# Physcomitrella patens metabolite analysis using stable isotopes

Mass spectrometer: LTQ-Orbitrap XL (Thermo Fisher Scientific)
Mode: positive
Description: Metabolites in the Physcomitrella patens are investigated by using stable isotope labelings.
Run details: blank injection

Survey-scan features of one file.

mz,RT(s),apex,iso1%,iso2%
176.921,968,4.3e3,-,-
234.018,968,4.3e3,-,-
133.086,968,3.9e3,-,-
181.122,968,3.5e3,-,-
235.076,968,3.5e3,-,-
136.041,968,3.4e3,-,-
160.043,968,3.4e3,-,-
116.524,970,1.2e4,-,-
112.018,972,2.1e4,-,-
195.993,975,1.0e4,-,-
176.013,977,2.4e4,-,-
109.022,977,1.5e4,-,-
197.639,977,9.4e3,-,-
118.086,977,7.3e3,-,-
152.477,977,7.3e3,-,-
280.162,977,7.1e3,-,-
146.063,977,6.8e3,-,-
187.078,977,6.6e3,-,-
188.622,977,6.3e3,-,-
205.089,977,6.3e3,-,-
306.264,977,6.2e3,-,-
207.985,977,6.0e3,-,-
188.635,977,5.7e3,-,-
188.642,977,5.5e3,-,-
188.641,977,5.1e3,-,-
188.639,977,5.1e3,-,-
481.156,977,4.7e3,-,-
140.951,977,4.7e3,-,-
230.946,977,4.7e3,-,-
173.063,977,4.4e3,-,-
261.149,977,4.3e3,-,-
232.971,977,4.2e3,-,-
406.138,977,4.1e3,-,-
216.159,977,3.5e3,-,-
188.607,977,3.4e3,-,-
222.170,977,3.3e3,-,-
262.165,977,3.2e3,-,-
188.654,977,3.1e3,-,-
308.978,977,3.1e3,-,-
368.238,977,3.1e3,-,-
321.206,977,3.0e3,-,-
122.096,977,3.0e3,-,-
116.107,977,3.0e3,-,-
141.954,977,3.0e3,-,-
243.195,977,2.9e3,-,-
284.207,979,1.8e4,-,-
578.533,979,4.1e3,-,-
224.067,979,3.2e3,-,-
182.139,979,2.9e3,-,-
464.129,982,5.3e3,-,-
578.450,982,3.8e3,-,-
474.173,984,2.0e4,-,-
186.959,984,9.1e3,-,-
186.953,984,8.5e3,-,-
519.193,984,4.4e3,-,-
232.969,984,3.4e3,-,-
578.508,984,3.1e3,-,-
391.274,984,3.0e3,-,-
189.094,986,7.2e3,-,-
168.123,989,1.3e4,-,-
578.487,989,5.5e3,-,-
578.431,989,4.0e3,-,-
158.007,989,3.7e3,-,-
233.175,989,3.5e3,-,-
578.416,989,3.2e3,-,-
578.402,989,3.1e3,-,-
150.014,989,3.0e3,-,-
389.345,991,3.5e3,-,-
270.155,994,6.3e3,-,-
101.096,994,5.5e3,-,-
191.073,996,4.8e3,-,-
253.128,996,4.2e3,-,-
130.522,996,3.3e3,-,-
211.169,1001,3.7e3,-,-
578.345,1001,3.0e3,-,-
112.018,1006,3.0e4,-,-
448.194,1006,2.1e4,-,-
232.975,1006,9.2e3,-,-
232.987,1006,7.1e3,-,-
201.094,1006,2.9e3,-,-
232.985,1008,9.4e3,-,-
186.960,1008,8.1e3,-,-
182.989,1008,4.1e3,-,-
110.022,1008,3.7e3,-,-
113.060,1008,3.2e3,-,-
208.060,1011,7.0e3,-,-
355.102,1016,5.5e3,-,-
186.963,1018,3.0e3,-,-
578.594,1020,2.9e3,-,-
228.986,1023,9.2e3,23,-
217.957,1023,7.8e3,-,-
234.985,1023,3.7e3,-,-
119.514,1023,2.9e3,-,-
217.162,1025,5.3e3,-,-
176.922,1025,3.8e3,-,-
578.711,1025,3.6e3,-,-
578.547,1025,2.9e3,-,-
197.638,1027,5.0e3,-,-
294.227,1027,3.0e3,-,-
236.184,1030,4.9e3,-,-
453.139,1034,2.2e4,-,-
228.986,1034,8.4e3,-,-
206.100,1037,1.7e4,-,-
186.949,1037,5.7e3,-,-
1013.271,1037,4.7e3,-,-
200.991,1037,4.5e3,-,-
176.922,1037,3.9e3,-,-
188.071,1039,2.1e4,-,-
147.031,1039,2.9e3,-,-
172.153,1041,1.8e4,-,-
232.984,1041,7.5e3,-,-
182.988,1041,3.7e3,-,-
283.175,1044,3.1e4,-,-
328.233,1044,9.6e3,-,-
331.321,1044,6.7e3,-,-
117.091,1046,2.1e4,-,-
157.084,1046,1.3e4,-,-
115.527,1046,7.8e3,-,-
166.144,1046,7.6e3,-,-
234.018,1049,7.6e3,-,-
179.128,1049,6.1e3,-,-
235.026,1049,5.2e3,-,-
110.522,1051,1.9e4,-,-
161.063,1051,5.4e3,-,-
130.522,1051,5.4e3,-,-
200.991,1051,4.5e3,-,-
167.107,1051,3.7e3,-,-
578.704,1051,2.9e3,-,-
226.126,1053,7.2e3,-,-
158.000,1053,4.1e3,-,-
119.514,1053,4.0e3,-,-
324.238,1053,3.2e3,-,-
130.050,1053,2.9e3,-,-
222.170,1056,3.6e3,-,-
145.068,1058,1.3e4,-,-
578.651,1058,4.1e3,-,-
578.671,1058,3.8e3,-,-
116.107,1058,3.4e3,-,-
224.012,1058,2.9e3,-,-
579.150,1060,1.3e4,-,-
725.208,1060,6.1e3,-,-
102.536,1060,4.5e3,-,-
264.132,1060,4.3e3,-,-
314.181,1063,9.9e3,-,-
186.961,1063,6.3e3,-,-
391.161,1067,1.7e4,-,-
522.124,1067,1.4e4,-,-
204.087,1067,4.7e3,-,-
149.956,1070,2.0e4,-,-
303.884,1070,1.9e4,-,-
228.986,1070,1.2e4,-,-
100.510,1070,1.2e4,-,-
111.522,1070,1.0e4,-,-
186.981,1070,8.2e3,-,-
190.951,1070,7.8e3,-,-
113.017,1070,6.4e3,-,-
186.952,1070,6.4e3,-,-
181.988,1070,6.1e3,-,-
397.191,1070,5.4e3,-,-
578.726,1070,4.7e3,-,-
578.690,1070,4.6e3,-,-
117.102,1070,4.4e3,-,-
184.112,1070,3.0e3,-,-
127.506,1072,1.5e4,-,-
197.638,1072,5.1e3,-,-
348.347,1072,4.2e3,-,-
163.097,1072,4.0e3,-,-
578.751,1072,4.0e3,-,-
166.107,1072,3.4e3,-,-
578.591,1075,3.4e3,-,-
167.107,1077,3.6e3,-,-
205.143,1079,6.1e3,-,-
186.950,1079,4.3e3,-,-
578.774,1079,4.2e3,-,-
224.128,1082,4.7e3,-,-
508.189,1082,3.7e3,-,-
247.100,1082,3.1e3,-,-
417.377,1082,3.0e3,-,-
522.124,1084,9.9e3,-,-
185.117,1084,8.1e3,-,-
578.678,1084,4.7e3,-,-
277.965,1084,3.3e3,-,-
390.111,1084,2.9e3,-,-
232.988,1091,4.3e3,-,-
578.640,1091,3.8e3,-,-
538.148,1091,3.7e3,-,-
158.000,1091,3.6e3,-,-
219.105,1091,3.1e3,-,-
282.222,1093,1.9e4,-,-
228.986,1093,1.1e4,-,-
196.091,1093,1.0e4,-,-
149.956,1093,6.0e3,-,-
312.165,1093,5.2e3,-,-
102.055,1093,4.0e3,-,-
539.146,1093,3.3e3,-,-
327.201,1096,1.9e4,-,-
303.884,1096,7.6e3,-,-
372.259,1096,5.6e3,-,-
441.137,1096,4.0e3,-,-
232.975,1098,6.5e3,-,-
